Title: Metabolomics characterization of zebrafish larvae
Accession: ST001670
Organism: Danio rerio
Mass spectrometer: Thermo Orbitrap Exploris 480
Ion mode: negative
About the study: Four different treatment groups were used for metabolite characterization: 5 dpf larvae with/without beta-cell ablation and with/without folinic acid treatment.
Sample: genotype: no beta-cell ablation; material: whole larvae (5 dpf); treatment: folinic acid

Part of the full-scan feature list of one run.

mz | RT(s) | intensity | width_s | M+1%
273.065 | 156 | 1.4e5 | 4 | -
372.276 | 156 | 1.2e5 | 10 | -
317.091 | 156 | 1.1e5 | 4 | -
161.489 | 156 | 9.0e4 | 4 | -
273.008 | 156 | 8.8e4 | 4 | -
256.192 | 156 | 8.8e4 | 5 | -
545.279 | 156 | 8.8e4 | 5 | -
297.280 | 156 | 8.7e4 | 16 | -
329.197 | 156 | 8.2e4 | 4 | -
304.117 | 156 | 7.2e4 | 5 | -
446.201 | 156 | 5.8e4 | 4 | -
831.502 | 156 | 5.7e4 | 4 | -
266.088 | 156 | 5.5e4 | 7 | -
312.987 | 156 | 5.2e4 | 5 | -
144.923 | 156 | 5.1e4 | 5 | -
396.061 | 156 | 4.9e4 | 3 | -
123.902 | 157 | 5.6e5 | 9 | -
223.798 | 157 | 5.2e5 | 7 | -
89.024 | 157 | 3.4e5 | 3 | -
225.796 | 157 | 3.3e5 | 7 | -
446.096 | 157 | 3.2e5 | 5 | 24
239.966 | 157 | 2.2e5 | 11 | -
201.150 | 157 | 1.9e5 | 5 | -
98.171 | 157 | 1.1e5 | 4 | -
181.062 | 157 | 1.0e5 | 6 | -
241.964 | 157 | 8.8e4 | 12 | -
406.100 | 157 | 8.4e4 | 6 | -
227.793 | 157 | 7.8e4 | 5 | -
218.013 | 157 | 6.0e4 | 3 | -
158.939 | 157 | 5.9e4 | 7 | -
325.202 | 157 | 5.8e4 | 4 | -
222.023 | 157 | 5.5e4 | 8 | -
379.015 | 157 | 4.3e5 | 3 | 17
221.801 | 157 | 3.6e5 | 7 | -
125.900 | 157 | 2.3e5 | 9 | -
216.830 | 157 | 1.8e5 | 5 | -
115.076 | 157 | 1.4e5 | 5 | -
159.030 | 157 | 1.3e5 | 7 | -
454.103 | 157 | 8.6e4 | 4 | -
255.961 | 157 | 7.6e4 | 11 | -
188.065 | 157 | 6.3e4 | 6 | -
312.731 | 157 | 6.2e4 | 5 | -
314.729 | 157 | 5.7e4 | 3 | -
288.929 | 158 | 4.6e5 | 5 | 14
214.833 | 158 | 4.2e5 | 5 | -
212.835 | 158 | 3.6e5 | 6 | -
375.039 | 158 | 3.0e5 | 6 | -
213.113 | 158 | 2.6e5 | 7 | 14
164.047 | 158 | 1.1e5 | 8 | -
195.078 | 158 | 5.6e4 | 4 | -
227.129 | 159 | 3.7e5 | 8 | 13
548.298 | 159 | 2.8e5 | 5 | -
895.533 | 159 | 1.7e5 | 6 | 52
241.057 | 159 | 1.2e5 | 7 | -
359.171 | 159 | 1.0e5 | 11 | -
561.156 | 159 | 7.1e4 | 3 | -
224.028 | 159 | 6.9e4 | 6 | -
315.075 | 159 | 6.6e4 | 8 | -
100.934 | 159 | 6.3e4 | 18 | -
175.025 | 159 | 6.2e4 | 8 | -
171.139 | 159 | 4.9e4 | 7 | -
787.652 | 159 | 4.1e5 | 16 | -
176.817 | 159 | 3.9e5 | 4 | -
385.065 | 159 | 3.2e5 | 4 | 19
786.649 | 159 | 2.9e5 | 15 | -
747.519 | 159 | 2.9e5 | 17 | 49
98.172 | 159 | 2.1e5 | 5 | -
350.164 | 159 | 1.3e5 | 6 | -
98.283 | 159 | 9.8e4 | 7 | -
338.164 | 159 | 9.8e4 | 3 | -
398.291 | 159 | 7.1e4 | 10 | -
535.198 | 159 | 6.9e4 | 5 | -
667.087 | 159 | 6.9e4 | 18 | -
117.019 | 160 | 5.5e5 | 8 | -
79.030 | 160 | 5.2e5 | 33 | -
315.694 | 160 | 5.0e5 | 8 | -
170.057 | 160 | 5.0e5 | 4 | -
89.024 | 160 | 5.0e5 | 6 | -
225.008 | 160 | 4.5e5 | 5 | -
226.761 | 160 | 4.2e5 | 6 | -
161.009 | 160 | 4.0e5 | 7 | -
180.813 | 160 | 3.8e5 | 3 | -
126.031 | 160 | 3.6e5 | 6 | -
859.532 | 160 | 3.6e5 | 10 | 59
454.329 | 160 | 3.1e5 | 5 | 24
185.013 | 160 | 3.0e5 | 3 | -
265.750 | 160 | 3.0e5 | 4 | -
206.034 | 160 | 2.7e5 | 3 | -
375.112 | 160 | 2.3e5 | 3 | -
200.002 | 160 | 2.2e5 | 5 | -
229.108 | 160 | 1.8e5 | 5 | -
287.198 | 160 | 1.6e5 | 4 | -
71.014 | 160 | 1.5e5 | 7 | -
194.906 | 160 | 1.5e5 | 8 | -
274.105 | 160 | 1.3e5 | 3 | -
122.976 | 160 | 1.2e5 | 12 | -
252.091 | 160 | 1.2e5 | 6 | -
217.058 | 160 | 1.2e5 | 4 | -
187.061 | 160 | 1.1e5 | 5 | -
290.197 | 160 | 1.1e5 | 4 | -
402.628 | 160 | 1.1e5 | 3 | -
231.992 | 160 | 1.1e5 | 5 | -
262.779 | 160 | 1.1e5 | 12 | -
230.960 | 160 | 9.7e4 | 4 | -
208.031 | 160 | 9.5e4 | 3 | -
232.958 | 160 | 9.1e4 | 3 | -
225.113 | 160 | 7.4e4 | 16 | -
245.139 | 160 | 7.3e4 | 10 | -
140.047 | 160 | 7.0e4 | 5 | -
358.133 | 160 | 6.9e4 | 4 | -
253.075 | 160 | 6.8e4 | 14 | -
119.017 | 160 | 6.8e4 | 10 | -
345.155 | 160 | 6.8e4 | 12 | -
227.005 | 160 | 6.2e4 | 5 | -
404.092 | 160 | 6.0e4 | 3 | -
222.017 | 161 | 5.6e5 | 5 | -
315.181 | 161 | 4.3e5 | 5 | 21
309.700 | 161 | 3.9e5 | 6 | -
249.983 | 161 | 2.9e5 | 4 | -
251.981 | 161 | 2.7e5 | 4 | -
325.083 | 161 | 1.4e5 | 4 | -
260.936 | 161 | 1.4e5 | 5 | -
348.148 | 161 | 1.2e5 | 4 | -
290.143 | 161 | 1.1e5 | 6 | -
196.998 | 161 | 1.1e5 | 5 | -
239.033 | 161 | 1.0e5 | 4 | -
179.844 | 161 | 9.2e4 | 5 | -
317.692 | 161 | 8.4e4 | 5 | -
214.060 | 161 | 7.9e4 | 4 | -
427.097 | 161 | 7.8e4 | 4 | -
429.095 | 161 | 7.6e4 | 4 | -
92.838 | 161 | 6.2e4 | 7 | -
154.087 | 161 | 6.1e4 | 3 | -
643.089 | 161 | 5.5e4 | 28 | -
225.017 | 161 | 2.3e5 | 5 | -
431.229 | 161 | 1.8e5 | 5 | -
391.285 | 161 | 1.5e5 | 4 | 43
258.938 | 161 | 1.4e5 | 4 | -
333.192 | 161 | 1.4e5 | 7 | -
393.007 | 161 | 1.2e5 | 4 | -
296.962 | 161 | 1.0e5 | 4 | -
181.842 | 161 | 9.6e4 | 5 | -
294.880 | 161 | 6.2e4 | 7 | -
226.007 | 161 | 5.3e4 | 5 | -
295.155 | 161 | 4.9e4 | 9 | -
401.161 | 162 | 2.8e5 | 5 | 35
303.681 | 162 | 2.8e5 | 4 | -
301.683 | 162 | 2.1e5 | 5 | -
305.679 | 162 | 1.3e5 | 4 | -
871.532 | 162 | 1.3e5 | 14 | 46
784.642 | 162 | 7.2e4 | 13 | -
384.185 | 162 | 6.8e4 | 5 | -
161.022 | 162 | 5.9e4 | 33 | -
195.030 | 162 | 5.8e4 | 3 | -
299.685 | 162 | 5.5e4 | 5 | -
167.028 | 163 | 2.7e5 | 5 | -
336.149 | 163 | 2.3e5 | 4 | -
278.107 | 163 | 1.6e5 | 7 | -
384.102 | 163 | 8.9e4 | 5 | -
411.115 | 163 | 8.1e4 | 5 | -
342.059 | 163 | 5.5e4 | 3 | -
173.118 | 163 | 5.1e5 | 4 | -
157.087 | 163 | 3.0e5 | 9 | -
130.931 | 163 | 2.7e5 | 10 | -
167.035 | 163 | 2.6e5 | 4 | -
216.981 | 163 | 2.2e5 | 4 | -
264.935 | 163 | 2.0e5 | 7 | -
301.166 | 163 | 1.8e5 | 5 | -
507.202 | 163 | 1.6e5 | 7 | 35
328.213 | 163 | 1.4e5 | 3 | -
292.094 | 163 | 1.4e5 | 4 | -
226.021 | 163 | 1.3e5 | 5 | -
322.133 | 163 | 9.4e4 | 7 | -
409.117 | 163 | 8.1e4 | 5 | -
298.941 | 163 | 7.1e4 | 15 | -
213.026 | 163 | 5.8e4 | 3 | -
183.502 | 164 | 3.0e5 | 5 | -
397.114 | 164 | 2.9e5 | 5 | -
187.134 | 164 | 2.2e5 | 5 | -
266.933 | 164 | 1.8e5 | 7 | -
165.056 | 164 | 1.8e5 | 9 | -
387.145 | 164 | 1.4e5 | 5 | -
334.133 | 164 | 1.3e5 | 8 | -
519.260 | 164 | 1.2e5 | 5 | -
299.187 | 164 | 1.2e5 | 9 | -
201.040 | 164 | 1.0e5 | 11 | -
368.012 | 164 | 8.9e4 | 4 | -
300.939 | 164 | 7.4e4 | 10 | -
167.020 | 164 | 6.2e4 | 5 | -
123.045 | 164 | 5.8e4 | 3 | -
174.086 | 164 | 5.6e4 | 6 | -
310.097 | 165 | 2.9e5 | 4 | -
184.001 | 165 | 2.1e5 | 6 | -
392.084 | 165 | 1.9e5 | 4 | -
285.271 | 165 | 1.6e5 | 16 | -
331.186 | 165 | 1.0e5 | 10 | -
773.534 | 165 | 8.8e4 | 14 | -
196.536 | 165 | 8.1e4 | 5 | -
243.087 | 165 | 7.6e4 | 8 | -
214.029 | 165 | 6.5e4 | 3 | -
217.029 | 165 | 5.3e4 | 3 | -
260.780 | 166 | 4.5e5 | 11 | -
313.050 | 166 | 2.5e5 | 5 | -
519.203 | 166 | 2.2e5 | 7 | 38
247.003 | 166 | 1.9e5 | 3 | -
117.092 | 166 | 1.8e5 | 4 | -
92.727 | 166 | 1.3e5 | 9 | -
285.171 | 166 | 1.0e5 | 7 | -
172.528 | 166 | 7.6e4 | 3 | -
347.208 | 166 | 7.3e4 | 4 | -
531.227 | 166 | 5.6e4 | 3 | -
140.986 | 166 | 5.6e5 | 8 | -
199.098 | 166 | 5.0e5 | 5 | 11
269.746 | 166 | 4.9e5 | 7 | -
256.784 | 166 | 4.8e5 | 11 | -
186.067 | 166 | 3.3e5 | 4 | -
311.071 | 166 | 2.6e5 | 3 | -
255.124 | 166 | 2.5e5 | 4 | -
116.934 | 166 | 2.3e5 | 20 | -
265.110 | 166 | 2.3e5 | 5 | -
189.077 | 166 | 2.1e5 | 4 | -
203.869 | 166 | 2.1e5 | 8 | -
271.744 | 166 | 1.7e5 | 6 | -
211.134 | 166 | 1.6e5 | 4 | -
275.150 | 166 | 1.4e5 | 3 | -
127.004 | 166 | 1.4e5 | 4 | -
329.270 | 166 | 1.3e5 | 13 | -
188.002 | 166 | 1.3e5 | 4 | -
356.681 | 166 | 1.2e5 | 5 | -
215.092 | 166 | 1.1e5 | 11 | -
243.124 | 166 | 1.1e5 | 10 | -
358.679 | 166 | 9.6e4 | 5 | -
316.991 | 166 | 9.5e4 | 4 | -
347.715 | 166 | 7.4e4 | 4 | -
270.117 | 166 | 7.3e4 | 10 | -
127.040 | 166 | 7.1e4 | 8 | -
138.050 | 166 | 7.0e4 | 10 | -
286.969 | 166 | 6.9e4 | 5 | -
288.128 | 166 | 6.7e4 | 5 | -
155.108 | 166 | 6.5e4 | 3 | -
332.118 | 166 | 6.2e4 | 4 | -
398.117 | 166 | 5.5e4 | 5 | -
331.140 | 166 | 5.4e4 | 7 | -
182.810 | 166 | 5.4e4 | 5 | -
145.014 | 166 | 5.1e4 | 10 | -
340.143 | 166 | 5.1e4 | 3 | -
358.169 | 166 | 4.9e4 | 3 | -
104.025 | 167 | 3.9e5 | 23 | -
183.103 | 167 | 3.7e5 | 4 | -
142.981 | 167 | 3.2e5 | 5 | -
192.034 | 167 | 1.7e5 | 4 | -
146.908 | 167 | 1.4e5 | 10 | -
273.053 | 167 | 1.3e5 | 3 | -
153.086 | 167 | 1.1e5 | 6 | -
897.549 | 167 | 1.0e5 | 12 | -
89.941 | 167 | 9.0e4 | 10 | -
197.082 | 167 | 8.0e4 | 7 | -
287.036 | 167 | 5.9e4 | 13 | -
473.275 | 167 | 5.6e4 | 3 | -
193.051 | 168 | 5.3e5 | 3 | -
212.835 | 168 | 4.4e5 | 8 | -
204.067 | 168 | 3.8e5 | 5 | -
475.066 | 168 | 3.2e5 | 4 | -
309.280 | 168 | 3.2e5 | 13 | 23
165.019 | 168 | 3.0e5 | 13 | -
294.062 | 168 | 2.6e5 | 3 | -
250.075 | 168 | 1.9e5 | 3 | -
364.122 | 168 | 1.7e5 | 5 | -
241.108 | 168 | 1.7e5 | 6 | -
132.929 | 168 | 1.6e5 | 16 | -
224.060 | 168 | 1.6e5 | 3 | -
537.213 | 168 | 1.5e5 | 5 | 40
145.087 | 168 | 1.4e5 | 13 | -
147.947 | 168 | 1.3e5 | 14 | -
287.150 | 168 | 1.3e5 | 7 | -
550.279 | 168 | 1.2e5 | 3 | -
112.015 | 168 | 1.2e5 | 5 | -
119.035 | 168 | 1.2e5 | 68 | -
170.082 | 168 | 1.0e5 | 4 | -
545.279 | 168 | 9.8e4 | 3 | -
273.134 | 168 | 9.1e4 | 11 | -
215.129 | 168 | 8.8e4 | 10 | -
419.229 | 168 | 8.6e4 | 4 | -
346.161 | 168 | 7.0e4 | 3 | -
303.138 | 168 | 6.6e4 | 3 | -
301.202 | 168 | 6.5e4 | 16 | -
273.171 | 168 | 6.2e4 | 8 | -
344.117 | 168 | 6.0e4 | 3 | -
245.176 | 168 | 5.9e4 | 6 | -
157.123 | 168 | 5.7e4 | 5 | -
336.160 | 168 | 5.6e4 | 7 | -
149.945 | 168 | 5.5e4 | 12 | -
303.766 | 168 | 5.5e4 | 4 | -
375.202 | 168 | 5.4e4 | 9 | -
155.035 | 168 | 5.0e4 | 8 | -
214.833 | 168 | 5.0e5 | 8 | -
267.976 | 168 | 3.1e5 | 3 | -
265.978 | 168 | 2.6e5 | 4 | -
300.157 | 168 | 2.1e5 | 4 | -
571.117 | 168 | 1.6e5 | 3 | -
106.041 | 168 | 1.4e5 | 7 | -
477.250 | 168 | 9.5e4 | 3 | 69
143.071 | 168 | 8.3e4 | 8 | -
92.838 | 168 | 6.7e4 | 10 | -
139.897 | 168 | 5.8e4 | 32 | -
391.197 | 168 | 5.7e4 | 6 | -
156.041 | 168 | 5.6e4 | 5 | -
445.244 | 168 | 5.3e4 | 9 | -
461.276 | 168 | 5.1e4 | 3 | -
114.936 | 169 | 4.8e5 | 17 | -
399.145 | 169 | 3.5e5 | 4 | 23
222.029 | 169 | 3.0e5 | 4 | -
246.073 | 169 | 2.4e5 | 4 | -
593.369 | 169 | 2.4e5 | 7 | 36
205.867 | 169 | 1.7e5 | 10 | -
241.073 | 169 | 1.4e5 | 5 | -
219.864 | 169 | 1.3e5 | 8 | -
168.041 | 169 | 1.3e5 | 4 | -
271.155 | 169 | 1.1e5 | 7 | -
220.055 | 169 | 1.1e5 | 5 | -
257.139 | 169 | 1.0e5 | 5 | -
379.252 | 169 | 8.9e4 | 15 | -
105.038 | 169 | 6.3e4 | 7 | -
207.865 | 169 | 6.1e4 | 4 | -
489.082 | 169 | 5.4e4 | 5 | -
139.004 | 169 | 5.3e4 | 10 | -
241.030 | 169 | 5.2e4 | 5 | -
312.731 | 169 | 5.1e4 | 6 | -
517.211 | 170 | 5.8e5 | 5 | 33
251.059 | 170 | 4.6e5 | 7 | -
238.076 | 170 | 3.8e5 | 5 | -
264.091 | 170 | 3.6e5 | 5 | 14
265.075 | 170 | 3.3e5 | 7 | -
319.140 | 170 | 2.5e5 | 6 | -
378.168 | 170 | 2.3e5 | 3 | -
216.830 | 170 | 1.9e5 | 10 | -
378.069 | 170 | 1.8e5 | 3 | -
591.353 | 170 | 1.7e5 | 4 | -
233.030 | 170 | 1.7e5 | 5 | -
280.119 | 170 | 1.7e5 | 4 | -
248.060 | 170 | 1.6e5 | 7 | -
297.057 | 170 | 1.3e5 | 3 | -
236.093 | 170 | 1.2e5 | 3 | -
413.182 | 170 | 1.2e5 | 3 | -
447.260 | 170 | 1.1e5 | 6 | -
286.204 | 170 | 1.1e5 | 3 | -
224.026 | 170 | 9.9e4 | 4 | -
312.628 | 170 | 9.6e4 | 3 | -
221.862 | 170 | 9.5e4 | 8 | -
810.528 | 170 | 9.4e4 | 12 | -
291.145 | 170 | 7.6e4 | 7 | -
257.102 | 170 | 6.8e4 | 6 | -
128.018 | 170 | 6.4e4 | 3 | -
200.056 | 170 | 6.3e4 | 3 | -
207.103 | 170 | 5.5e4 | 3 | -
290.099 | 170 | 5.2e4 | 3 | -
141.019 | 170 | 4.9e5 | 2 | -
185.082 | 170 | 4.6e5 | 5 | -
255.078 | 170 | 4.4e5 | 4 | 13
193.035 | 170 | 4.2e5 | 4 | -
343.149 | 170 | 3.3e5 | 4 | 41
217.108 | 170 | 1.9e5 | 5 | -
444.123 | 170 | 1.6e5 | 3 | -
286.003 | 170 | 1.2e5 | 3 | -
578.134 | 170 | 1.2e5 | 3 | -
296.096 | 170 | 1.2e5 | 3 | -
225.077 | 170 | 1.1e5 | 5 | -
405.213 | 170 | 7.7e4 | 5 | -
301.130 | 170 | 6.0e4 | 3 | -
88.004 | 171 | 4.7e5 | 61 | -
228.084 | 171 | 2.1e5 | 3 | -
271.040 | 171 | 2.1e5 | 4 | -
297.088 | 171 | 2.0e5 | 4 | -
322.123 | 171 | 1.6e5 | 4 | -
245.103 | 171 | 1.1e5 | 6 | -
146.926 | 171 | 7.8e4 | 25 | -
191.020 | 171 | 6.8e4 | 4 | -
171.030 | 171 | 6.1e4 | 14 | -
187.061 | 171 | 5.6e4 | 7 | -
377.218 | 171 | 5.5e4 | 6 | -
97.030 | 172 | 3.8e5 | 4 | -
192.067 | 172 | 3.4e5 | 4 | -
125.900 | 172 | 3.3e5 | 11 | -
223.798 | 172 | 3.0e5 | 8 | -
342.141 | 172 | 2.7e5 | 4 | 34
282.080 | 172 | 2.6e5 | 3 | -
529.285 | 172 | 2.4e5 | 3 | -
589.338 | 172 | 2.4e5 | 4 | 39
267.056 | 172 | 2.3e5 | 3 | -
358.670 | 172 | 2.2e5 | 3 | 61
221.800 | 172 | 2.1e5 | 8 | -
225.796 | 172 | 1.9e5 | 9 | -
157.051 | 172 | 1.6e5 | 5 | -
201.113 | 172 | 1.4e5 | 8 | -
230.013 | 172 | 9.8e4 | 3 | -
300.629 | 172 | 9.3e4 | 4 | -
196.141 | 172 | 9.2e4 | 3 | -
127.897 | 172 | 8.8e4 | 12 | -
182.004 | 172 | 7.0e4 | 23 | -
110.000 | 172 | 5.6e4 | 67 | -
